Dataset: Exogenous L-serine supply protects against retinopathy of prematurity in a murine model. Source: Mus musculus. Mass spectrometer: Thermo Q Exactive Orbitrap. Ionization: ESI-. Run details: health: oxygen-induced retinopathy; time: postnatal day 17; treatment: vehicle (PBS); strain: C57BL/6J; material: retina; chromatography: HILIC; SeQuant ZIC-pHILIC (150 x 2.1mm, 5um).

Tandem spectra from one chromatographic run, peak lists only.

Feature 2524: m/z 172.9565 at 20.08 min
<154.9461, 100>
<172.9567, 29>
<76.9687, 5>
<94.9793, 3>

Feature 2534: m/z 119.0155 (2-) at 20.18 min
<119.0157, 100>
<94.9793, 90>
<76.9687, 80>
<78.3841, 21>
<69.9155, 17>
<62.2330, 15>
<100.6772, 14>
<78.3545, 13>
<84.7036, 12>
<87.2994, 12>
<60.9866, 11>
<62.7282, 11>
<79.5601, 11>
<88.4904, 11>
<95.2536, 9>
<55.7552, 8>
<60.1231, 8>

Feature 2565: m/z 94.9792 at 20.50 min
<94.9793, 100>
<76.9687, 86>
<59.9661, 1>
<69.9144, 1>
<88.8881, 1>

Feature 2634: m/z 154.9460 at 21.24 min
<154.9462, 100>
<76.9690, 2>
<54.9356, 1>
<124.9274, 1>
<106.0304, 1>
<57.9922, 1>
<87.0831, 1>
<92.0221, 1>
<82.9364, 1>

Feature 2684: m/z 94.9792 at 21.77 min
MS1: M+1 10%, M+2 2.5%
<94.9793, 100>
<76.9688, 87>
<69.9163, 2>
<69.8905, 1>

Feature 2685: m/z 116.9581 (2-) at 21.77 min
<99.9249, 100>
<78.3871, 98>
<60.9918, 98>
<61.2521, 94>
<65.5477, 93>
<84.7029, 92>
<62.2311, 91>
<134.0388, 87>
<69.9185, 84>
<60.4690, 81>
<53.5077, 77>
<53.0714, 75>
<53.5640, 74>
<84.7081, 70>

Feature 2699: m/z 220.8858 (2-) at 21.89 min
<220.8862, 100>
<56.9945, 49>
<59.9840, 44>
<72.9684, 13>
<238.8972, 8>
<214.1029, 8>
<60.9919, 3>
<134.0432, 3>
<88.4909, 2>
<59.3852, 2>
<63.2748, 2>
<84.7017, 2>
<78.3883, 2>
<61.6478, 2>
<78.3838, 2>
<88.4289, 2>
<59.8272, 2>
<63.8337, 2>
<84.7067, 2>
<65.6227, 2>
<67.6387, 2>
<116.6130, 2>
<100.6876, 2>
<85.5639, 2>
<181.0171, 2>
<62.2304, 2>
<58.0652, 1>
<63.1359, 1>
<100.6808, 1>
<55.1018, 1>
<84.4109, 1>

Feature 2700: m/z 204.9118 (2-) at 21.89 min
<204.9121, 100>
<56.9945, 56>
<59.9840, 43>
<222.9221, 18>
<214.6086, 6>
<214.6332, 4>
<84.7045, 4>
<63.5525, 3>
<62.7250, 3>
<62.2303, 2>
<72.9682, 2>
<60.0831, 2>
<62.4538, 2>
<87.2963, 2>
<69.9164, 2>
<82.9830, 2>
<78.4151, 2>
<62.7288, 2>
<138.0434, 2>
<197.3396, 2>
<76.2588, 2>
<69.9210, 2>

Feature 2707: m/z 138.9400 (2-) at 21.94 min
<56.9945, 100>
<78.3850, 98>
<59.9840, 91>
<61.5159, 78>
<66.5802, 74>
<84.7021, 72>
<60.7278, 67>
<100.6830, 67>
<61.9139, 67>
<88.4901, 67>
<62.5887, 66>
<92.1992, 64>
<69.9169, 56>
<67.1812, 56>
<69.8918, 55>
<64.9680, 55>
<78.3549, 51>
<76.3475, 51>
<105.6855, 49>
<62.8624, 49>
<69.9242, 49>
<84.7077, 47>
<62.9991, 46>
<158.9585, 46>
<86.4067, 45>
<58.0858, 45>
<59.9551, 44>
<112.4872, 44>
<153.2082, 42>
<52.1389, 42>
<67.3824, 38>

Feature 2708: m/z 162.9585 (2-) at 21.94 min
<56.9945, 100>
<184.9670, 57>
<140.9770, 29>
<166.9561, 11>
<162.9585, 10>
<122.9664, 9>
<59.9839, 8>
<78.3831, 4>
<62.2320, 4>
<100.6799, 3>
<64.9683, 3>
<63.2742, 3>
<88.4290, 3>
<62.1092, 3>
<67.6382, 3>
<183.2557, 3>
<81.7869, 3>
<74.0650, 3>
<62.1843, 2>
<83.8214, 2>
<61.9150, 2>
<157.3091, 2>
<106.5594, 2>
<128.1360, 2>
<51.2184, 2>

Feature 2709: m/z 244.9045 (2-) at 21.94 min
<206.9487, 100>
<188.9382, 57>
<204.9118, 39>
<56.9945, 39>
<59.9840, 35>
<250.9390, 31>
<222.9232, 8>
<215.6462, 8>
<78.3829, 6>
<244.9042, 6>
<266.9128, 5>
<215.6694, 5>
<69.9172, 5>
<162.9585, 4>
<63.4145, 4>
<60.4663, 4>
<134.0424, 4>
<84.7044, 3>
<62.3185, 3>
<69.8912, 3>
<62.2488, 3>
<62.2298, 3>
<160.5381, 3>
<78.5188, 3>
<53.5089, 3>
<161.2425, 3>
<100.6795, 3>
<60.7276, 3>
<57.5515, 3>
<61.9134, 3>
<132.3472, 3>
<85.7500, 3>
<63.1361, 3>
<57.0375, 3>
<84.5368, 2>
<115.5712, 2>

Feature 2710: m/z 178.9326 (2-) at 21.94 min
<184.9667, 100>
<56.9945, 88>
<140.9769, 56>
<166.9562, 24>
<122.9665, 17>
<59.9841, 12>
<78.3832, 10>
<100.6799, 7>
<69.9172, 7>
<62.3182, 7>
<62.2301, 7>
<60.9884, 6>
<62.7259, 6>
<157.3076, 6>
<52.8033, 5>
<84.2424, 5>
<98.5968, 5>
<98.9150, 4>
<120.1266, 4>

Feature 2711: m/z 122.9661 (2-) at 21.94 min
<59.9839, 100>
<78.3850, 69>
<56.9943, 66>
<62.2315, 65>
<69.9178, 61>
<88.4897, 60>
<84.7057, 58>
<134.0425, 52>
<63.1375, 47>
<61.6470, 43>
<84.2424, 43>
<137.3851, 41>
<60.2916, 37>
<58.7002, 35>
<101.0537, 35>
<88.6606, 35>
<65.2529, 34>

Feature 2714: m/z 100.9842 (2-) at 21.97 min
<84.7041, 100>
<115.5754, 76>
<64.1140, 75>
<69.9151, 75>
<88.4869, 72>
<78.3847, 69>
<62.7275, 65>
<62.2308, 62>
<56.9947, 61>
<77.2722, 60>
<54.0511, 57>
<71.5456, 57>
<60.0819, 56>
<63.1375, 55>
<54.5832, 55>
<78.3804, 54>
<61.4668, 50>
<91.7176, 50>
<63.5552, 49>
<64.8256, 49>
<57.1257, 48>
<89.6158, 47>
<61.8485, 47>
<61.5149, 47>
<60.5972, 46>
<89.8146, 45>
<103.2927, 44>
<56.3054, 44>
<57.6016, 43>
<62.7944, 42>
<59.0156, 39>

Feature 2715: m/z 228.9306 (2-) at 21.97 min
<206.9487, 100>
<188.9382, 62>
<56.9945, 42>
<59.9840, 29>
<228.9306, 7>
<162.9585, 5>
<215.2153, 3>
<84.7026, 3>
<78.3841, 3>
<69.9166, 2>
<60.7267, 2>
<63.2762, 2>
<64.6823, 2>
<78.3518, 2>
<78.3793, 2>
<83.8204, 2>
<60.6631, 2>
<157.3156, 2>
<51.8293, 2>
<67.7902, 2>
<61.7142, 2>
<173.9310, 2>
<60.8567, 2>
<96.6854, 2>
<115.5687, 2>
<141.2553, 2>
<62.6000, 2>

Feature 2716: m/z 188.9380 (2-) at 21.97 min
<206.9487, 100>
<188.9381, 72>
<56.9945, 70>
<59.9840, 61>
<84.7044, 9>
<78.3843, 8>
<100.6787, 6>
<162.9597, 6>
<88.4881, 6>
<115.5736, 5>
<63.8330, 5>
<134.0361, 5>
<157.3041, 5>
<98.5978, 5>
<202.4130, 5>
<63.2753, 5>
<78.3798, 5>
<62.7265, 5>
<69.4511, 4>
<105.2727, 4>
<99.4080, 4>
<134.7843, 4>
<75.8906, 4>
<69.9174, 4>
<60.9869, 4>
<82.2610, 4>
<85.5274, 4>
<104.6481, 4>
<60.3857, 4>

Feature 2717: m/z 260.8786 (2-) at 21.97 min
<204.9121, 100>
<56.9945, 23>
<59.9840, 22>
<266.9135, 16>
<222.9228, 11>
<220.8866, 8>
<213.0752, 7>
<213.1003, 5>
<84.7040, 3>
<78.3841, 3>
<61.5144, 3>
<72.9684, 3>
<62.2319, 3>
<69.9164, 2>
<88.8866, 2>
<67.1803, 2>
<62.5889, 2>
<78.3796, 2>
<62.7271, 2>
<60.7271, 2>
<92.9365, 2>
<62.5221, 2>
<86.6989, 2>
<78.3504, 2>
<52.6579, 2>
<246.6370, 2>
<84.7742, 2>
<73.8662, 2>
<58.1865, 2>

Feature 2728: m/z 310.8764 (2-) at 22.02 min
<310.8768, 100>
<206.9488, 74>
<188.9379, 60>
<204.9122, 60>
<56.9945, 57>
<59.9840, 50>
<212.1560, 41>
<250.9383, 25>
<328.8867, 21>
<88.4884, 11>
<69.9165, 8>
<61.9147, 8>
<62.2315, 8>
<266.9136, 7>
<157.3148, 7>
<84.7014, 6>
<283.3477, 6>
<103.9492, 6>
<279.3421, 6>
<62.6887, 5>
<62.4534, 5>
<236.8886, 5>
<173.4327, 5>

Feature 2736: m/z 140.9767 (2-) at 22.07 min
<78.3834, 100>
<88.4880, 95>
<84.7048, 92>
<62.2310, 78>
<69.9157, 72>
<61.7811, 71>
<60.7276, 67>
<60.8575, 61>
<59.9557, 61>
<91.7175, 60>
<63.5537, 60>
<60.2107, 59>
<78.3551, 56>
<79.5608, 53>

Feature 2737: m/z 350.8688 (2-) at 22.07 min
<350.8696, 100>
<56.9945, 57>
<310.8767, 46>
<356.9036, 40>
<212.4457, 36>
<312.9140, 36>
<294.9033, 31>
<206.9489, 24>
<59.9842, 18>
<188.9381, 15>
<212.4210, 14>
<61.5158, 12>
<62.2320, 12>
<78.3831, 11>
<78.3878, 10>
<64.5395, 9>
<134.0390, 9>
<88.4874, 9>
<64.2545, 9>
<83.3982, 9>
<93.9298, 8>
<60.8385, 8>
<103.0459, 8>
<328.8857, 7>
<75.2686, 7>
<66.7292, 7>
<100.6787, 7>
<160.7945, 7>
<88.8878, 7>
<79.5602, 7>
<98.1751, 6>
<59.0723, 6>
<134.0500, 6>
<143.0431, 6>
<57.9638, 6>

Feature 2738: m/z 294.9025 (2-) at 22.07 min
<206.9487, 100>
<56.9945, 64>
<188.9380, 63>
<211.8174, 46>
<312.9139, 43>
<59.9841, 40>
<250.9393, 32>
<294.9035, 30>
<63.2762, 9>
<63.1373, 9>
<88.4881, 8>
<100.6819, 8>
<84.7049, 8>
<59.3228, 7>
<162.9599, 7>
<206.9703, 7>
<69.8911, 6>
<60.8587, 6>
<75.3349, 6>
<134.0387, 6>
<76.1650, 6>
<61.8485, 6>
<157.3134, 6>
<62.7507, 6>
<58.6011, 5>
<62.7281, 5>
<78.3545, 5>
<63.9790, 5>
<127.9336, 5>

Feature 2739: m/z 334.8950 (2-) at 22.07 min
<334.8954, 100>
<312.9142, 54>
<356.9030, 49>
<56.9945, 44>
<294.9016, 36>
<212.9227, 27>
<206.9481, 17>
<59.9840, 14>
<188.9382, 10>
<62.2315, 9>
<78.3814, 8>
<84.7043, 8>
<63.8321, 8>
<78.3859, 7>
<62.5884, 7>
<64.9689, 6>
<250.9393, 6>
<157.3163, 6>
<67.6384, 6>
<96.7414, 6>
<60.2109, 6>
<88.4850, 6>
<351.9738, 6>
<65.1120, 6>
<59.3852, 6>
<82.1563, 5>
<84.6688, 5>
<56.1871, 5>
<227.0420, 5>
<60.6675, 5>
<185.4685, 5>
<69.8904, 5>
<150.4222, 5>
<86.6288, 5>
<90.1716, 5>
<108.2042, 5>

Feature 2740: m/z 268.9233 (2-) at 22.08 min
<228.9312, 100>
<272.9207, 77>
<206.9488, 59>
<56.9945, 56>
<188.9380, 49>
<212.9147, 19>
<59.9841, 19>
<250.9384, 17>
<268.9226, 8>
<78.3845, 7>
<88.4876, 6>
<134.0415, 6>
<246.9407, 5>
<67.1834, 4>
<61.9151, 4>
<63.8320, 4>
<157.3089, 4>
<257.8704, 4>
<58.9482, 4>
<84.7073, 4>
<61.3935, 4>
<62.2309, 4>
<100.6844, 4>
<62.5886, 4>
<161.4350, 3>
<69.9179, 3>
<57.4253, 3>
<99.8256, 3>
<187.2498, 3>
<89.0943, 3>
<69.8915, 3>
<63.5522, 3>
<60.2731, 3>

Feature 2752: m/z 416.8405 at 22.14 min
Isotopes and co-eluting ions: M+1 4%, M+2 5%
<416.8414, 100>
<210.8844, 72>
<56.9946, 29>
<310.8765, 15>
<312.9129, 13>
<303.0725, 12>
<353.9361, 10>
<356.9001, 9>
<88.8853, 9>
<134.0382, 9>
<59.9841, 8>
<294.9065, 8>
<371.3198, 8>
<69.9162, 7>
<213.8215, 7>
<60.9931, 6>
<63.0001, 6>
<145.0452, 6>
<101.1411, 5>

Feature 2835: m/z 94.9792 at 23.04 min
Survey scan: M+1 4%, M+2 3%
<94.9793, 100>
<76.9688, 86>
<69.9162, 1>
<59.9659, 1>
<82.9449, 1>
<69.9909, 1>

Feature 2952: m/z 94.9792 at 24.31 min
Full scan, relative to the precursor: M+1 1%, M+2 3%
<94.9793, 100>
<76.9688, 86>
<78.3822, 1>
<59.9659, 1>
<88.4865, 1>
<62.3186, 1>

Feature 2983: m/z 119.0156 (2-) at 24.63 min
<119.0157, 100>
<94.9793, 100>
<76.9687, 82>
<78.3856, 21>
<69.9177, 15>
<62.2314, 13>
<134.0447, 13>
<60.9738, 12>
<63.2770, 12>
<60.7264, 12>
<116.9999, 12>
<84.7041, 11>
<61.7785, 11>
<63.8316, 11>
<60.9221, 11>
<102.8521, 10>
<90.5230, 10>
<88.4319, 10>
<61.7820, 10>
<96.7510, 9>
<130.6187, 9>
<107.0942, 9>
<78.4468, 8>

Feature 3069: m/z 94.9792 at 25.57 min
<94.9793, 100>
<76.9687, 94>
<59.9659, 1>

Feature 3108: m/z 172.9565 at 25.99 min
<154.9461, 100>
<172.9568, 28>
<76.9687, 6>
<94.9792, 3>

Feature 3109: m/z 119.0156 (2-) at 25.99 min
<119.0157, 100>
<94.9792, 84>
<76.9688, 83>
<78.3532, 14>
<62.2298, 14>
<61.6475, 14>
<78.3825, 13>
<115.5761, 12>
<84.8828, 12>
<60.8580, 12>
<88.4892, 12>
<84.6998, 11>
<69.9176, 10>
<63.0001, 9>
<88.4833, 9>
<99.0962, 9>
<74.8509, 8>
<82.9816, 8>
<62.5196, 8>
<72.6947, 8>
